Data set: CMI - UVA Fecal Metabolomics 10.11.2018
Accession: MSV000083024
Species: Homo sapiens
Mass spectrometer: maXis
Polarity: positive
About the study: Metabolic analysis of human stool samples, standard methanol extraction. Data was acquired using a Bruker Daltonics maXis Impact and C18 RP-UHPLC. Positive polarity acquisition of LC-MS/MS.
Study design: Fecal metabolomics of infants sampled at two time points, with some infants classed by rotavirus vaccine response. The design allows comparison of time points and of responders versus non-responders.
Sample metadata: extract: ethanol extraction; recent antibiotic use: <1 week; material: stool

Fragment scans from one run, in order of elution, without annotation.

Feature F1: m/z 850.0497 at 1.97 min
strong (>30%): 808.003
medium (5-30%): 245.936 543.959 675.983 228.915 563.974 339.947 344.899 809.000 206.006

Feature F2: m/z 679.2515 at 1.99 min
strong (>30%): 337.107 365.138
medium (5-30%): 453.009 366.124 367.066 494.881 338.105 300.345 197.010 327.168

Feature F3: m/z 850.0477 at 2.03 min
strong (>30%): 807.999
medium (5-30%): 809.004 850.043 563.963 543.955 319.935 695.995 810.020 248.925
weak (<5%): 232.075

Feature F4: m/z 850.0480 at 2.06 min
strong (>30%): 807.999
medium (5-30%): 809.000 248.927 850.042 344.066 695.979 226.912 615.336 153.001 316.285

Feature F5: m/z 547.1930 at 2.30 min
strong (>30%): 337.104 338.108
medium (5-30%): 233.082 545.384 122.074 340.221 509.195 159.034 185.060 234.078

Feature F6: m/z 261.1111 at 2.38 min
strong (>30%): 261.111
medium (5-30%): 193.013 188.028 185.086 238.958 101.058 134.974 159.001 105.035 154.980

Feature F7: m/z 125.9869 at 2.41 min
strong (>30%): 84.960
medium (5-30%): 110.973 84.937 99.102 115.029 101.035 85.062 104.021 92.002 115.006

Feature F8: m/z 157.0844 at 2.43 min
strong (>30%): 157.086
medium (5-30%): 119.004 139.078 141.951 130.069 102.035 125.002 142.982 98.985 127.094

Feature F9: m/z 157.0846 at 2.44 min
strong (>30%): 157.085
medium (5-30%): 141.090 115.039 95.082 102.945 110.975 95.050 128.953 95.973 109.070

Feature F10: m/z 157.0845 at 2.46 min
strong (>30%): 157.084
medium (5-30%): 106.993 153.977 104.013 98.059 101.061 97.020 83.049 81.034 152.993

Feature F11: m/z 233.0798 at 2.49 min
strong (>30%): 233.081
medium (5-30%): 87.099 86.095 207.031 163.082 214.148 209.067
weak (<5%): 179.071 209.211 159.093

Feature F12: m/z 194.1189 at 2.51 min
strong (>30%): 194.120 135.043
medium (5-30%): 89.060 128.985 176.120 153.046 119.004 171.031 122.058 79.053

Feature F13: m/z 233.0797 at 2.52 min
strong (>30%): 233.082
medium (5-30%): 197.090 183.021 170.019 181.037 105.034 134.043 154.048 165.042 156.107

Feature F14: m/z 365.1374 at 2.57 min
strong (>30%): 365.138
medium (5-30%): 167.072 144.066 147.044 220.080 168.067 118.066 145.088 314.106 110.071

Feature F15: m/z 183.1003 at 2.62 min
strong (>30%): 183.101
medium (5-30%): 159.970 97.968 112.958 141.958 113.964 165.092 149.093 142.967
weak (<5%): 131.085

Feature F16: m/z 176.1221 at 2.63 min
strong (>30%): 141.091 97.065
medium (5-30%): 159.104 95.061 123.079 117.010 141.031 166.080 84.961 113.098

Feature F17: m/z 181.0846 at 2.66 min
strong (>30%): 181.087 123.043
medium (5-30%): 123.083 159.965 149.090 165.095 153.138 129.995 133.028 135.086

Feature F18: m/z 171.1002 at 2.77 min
strong (>30%): 171.102
medium (5-30%): 111.078 110.975 128.988 81.071 128.062 150.041 143.110 160.057 129.024

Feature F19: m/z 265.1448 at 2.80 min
strong (>30%): 265.143 187.111
medium (5-30%): 159.118 217.123 129.071 159.083 135.083 93.071 248.167 109.066

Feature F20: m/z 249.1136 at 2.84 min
strong (>30%): 249.112
medium (5-30%): 189.101 133.108 144.060 173.063 85.028 187.078 170.076 93.071 154.132

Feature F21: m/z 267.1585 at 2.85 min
strong (>30%): 267.157
medium (5-30%): 249.117 84.077 205.082 141.070 173.059 247.030 81.072 95.967 128.059

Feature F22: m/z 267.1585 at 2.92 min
strong (>30%): 267.157
medium (5-30%): 145.066 265.144 93.070 147.044 99.045 146.068 173.063 189.128 218.088

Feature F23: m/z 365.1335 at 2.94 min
strong (>30%): 365.135 236.141 218.131
medium (5-30%): 148.050 363.183 162.068 120.054 121.066 89.059 206.091

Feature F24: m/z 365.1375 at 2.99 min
strong (>30%): 365.140
medium (5-30%): 77.039 144.081 179.015 243.098 167.069 169.051 363.126 85.064 285.064

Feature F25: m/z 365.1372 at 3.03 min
strong (>30%): 365.137 248.143
medium (5-30%): 363.180 137.060 121.065 163.073 120.083 271.116 250.157 149.058

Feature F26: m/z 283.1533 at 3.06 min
strong (>30%): 283.153
medium (5-30%): 211.072 125.058 127.077 281.152 183.079 123.037 109.066 165.071 107.084

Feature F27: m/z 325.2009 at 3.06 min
strong (>30%): 325.200
medium (5-30%): 323.190 95.048 123.082 231.142 123.045 125.098 179.002 323.145 133.104

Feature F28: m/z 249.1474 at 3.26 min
strong (>30%): 249.151 200.093
medium (5-30%): 233.119 159.075 237.077 81.036 110.029 135.116 99.080 161.100

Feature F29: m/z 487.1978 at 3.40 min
strong (>30%): 325.145
medium (5-30%): 326.149 178.063 177.056 133.065
weak (<5%): 153.056 107.049 146.038 327.151 117.070

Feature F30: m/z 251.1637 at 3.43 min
strong (>30%): 251.163
medium (5-30%): 216.105 238.097 139.079 116.969 122.062 149.011 191.024 136.991 143.041

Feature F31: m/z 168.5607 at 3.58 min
strong (>30%): 105.034
medium (5-30%): 157.054 131.004 95.047 81.071 166.060 155.038 106.033 115.007 82.980

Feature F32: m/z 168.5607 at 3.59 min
strong (>30%): 105.032
medium (5-30%): 166.058 157.055 106.038 84.958 134.029 112.993 125.094 160.995
weak (<5%): 115.068

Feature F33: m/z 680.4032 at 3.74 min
strong (>30%): 680.405 365.141
medium (5-30%): 337.108 84.081 146.063 310.171 366.142 136.075 290.147 367.144

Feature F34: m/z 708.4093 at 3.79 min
strong (>30%): 708.408
medium (5-30%): 146.062 705.409 706.418 466.213 366.144 198.187
weak (<5%): 84.081 311.182 310.177

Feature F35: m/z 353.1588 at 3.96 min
strong (>30%): 353.160
weak (<5%): 133.102 351.217 165.069 149.099 335.248 169.102 131.087 201.162 133.059

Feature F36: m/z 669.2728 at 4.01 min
strong (>30%): 669.278
medium (5-30%): 489.210 135.079 609.265 81.071 168.094 667.322 179.000 429.188 117.068

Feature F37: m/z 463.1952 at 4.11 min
strong (>30%): 463.194
medium (5-30%): 461.279 233.081 217.126 133.106 271.113 121.104 348.984 248.047 251.127

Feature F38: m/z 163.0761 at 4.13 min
strong (>30%): 163.074 105.035
medium (5-30%): 161.067 139.052 139.979 161.005 121.021 146.106
weak (<5%): 77.036

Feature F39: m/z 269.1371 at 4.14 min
strong (>30%): 269.140
medium (5-30%): 193.084 247.177 149.051 172.143 162.066 199.041 261.136 99.044 181.054

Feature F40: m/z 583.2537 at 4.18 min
strong (>30%): 337.104
medium (5-30%): 335.219 269.135 338.109 146.061 236.113 177.101 203.083
weak (<5%): 337.042 317.229

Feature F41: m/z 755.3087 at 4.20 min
strong (>30%): 755.314
medium (5-30%): 253.160 181.101 695.284 81.069 358.233 142.078 696.292 93.070
weak (<5%): 407.066

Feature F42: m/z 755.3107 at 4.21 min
strong (>30%): 755.311
medium (5-30%): 195.117 695.297 516.226 165.067 575.243 91.057 253.161 128.062 79.056

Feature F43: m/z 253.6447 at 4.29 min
strong (>30%): 233.131 224.125 163.082 188.104 105.072 236.135 109.100
medium (5-30%): 171.032 191.099 215.126

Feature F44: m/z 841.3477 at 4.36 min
strong (>30%): 841.346
medium (5-30%): 131.087 179.084 129.069 207.104 721.319 601.257 279.179 421.203 340.201

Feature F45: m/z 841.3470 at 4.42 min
strong (>30%): 841.357
medium (5-30%): 661.284 601.279 541.228 255.095 172.112 227.059 318.022 133.069 319.002

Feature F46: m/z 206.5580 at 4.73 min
strong (>30%): 105.034 197.014 160.992
medium (5-30%): 77.040 179.006 131.053 81.030 150.982 204.061 150.132

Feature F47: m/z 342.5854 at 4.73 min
strong (>30%): 105.034 149.061 283.029
medium (5-30%): 106.038 265.018 77.039 285.026
weak (<5%): 239.001 163.077 132.974

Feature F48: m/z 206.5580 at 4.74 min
strong (>30%): 105.034
medium (5-30%): 179.003 160.991 106.037 197.013 77.039 195.048
weak (<5%): 117.005 149.067 163.987

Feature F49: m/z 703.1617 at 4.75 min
strong (>30%): 407.058 179.003 160.992
medium (5-30%): 197.013 409.057 149.061 389.048 408.061 215.024 267.055

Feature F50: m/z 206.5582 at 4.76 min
strong (>30%): 105.034
medium (5-30%): 197.012 160.994 77.038 179.001 150.987 198.019
weak (<5%): 95.049 204.056 148.989

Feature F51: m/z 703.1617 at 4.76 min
strong (>30%): 407.059
medium (5-30%): 409.056 160.992 179.003 149.061 389.048 408.061 197.012 215.024 391.047

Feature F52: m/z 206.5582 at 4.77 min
strong (>30%): 105.034
medium (5-30%): 197.011 179.003 204.056 160.990 77.038
weak (<5%): 195.058 103.020 130.028 145.019

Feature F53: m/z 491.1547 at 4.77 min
strong (>30%): 334.099
medium (5-30%): 105.034 149.060 179.001 335.099 197.013 215.026
weak (<5%): 160.993 475.109 267.057

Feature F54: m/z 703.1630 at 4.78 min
strong (>30%): 407.060 197.013 215.027 160.993 409.052
medium (5-30%): 179.002 389.046 267.058 149.061 408.071

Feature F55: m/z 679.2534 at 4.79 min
strong (>30%): 365.137 337.105
medium (5-30%): 366.141 338.111 619.232 160.992 367.147 149.060
weak (<5%): 197.015 469.038

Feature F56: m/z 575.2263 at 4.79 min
strong (>30%): 337.106 261.111
medium (5-30%): 338.113 227.137 161.995 218.056 365.049 196.131 268.195 386.997

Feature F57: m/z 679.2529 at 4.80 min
strong (>30%): 365.138 337.106
medium (5-30%): 366.141 619.221 338.112
weak (<5%): 620.227 365.085 369.206 91.055 160.995

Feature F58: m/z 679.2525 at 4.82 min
strong (>30%): 365.138 337.104
medium (5-30%): 366.138 338.112 619.226
weak (<5%): 371.088 367.135 105.034 179.002 189.163

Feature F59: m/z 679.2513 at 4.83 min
strong (>30%): 365.139 337.108
medium (5-30%): 366.142 179.001 620.236 338.114
weak (<5%): 554.760 215.034 149.052 217.122

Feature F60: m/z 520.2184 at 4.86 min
strong (>30%): 149.060 184.075
medium (5-30%): 193.087 105.034 150.065 337.129 293.107 337.109
weak (<5%): 99.046 338.132
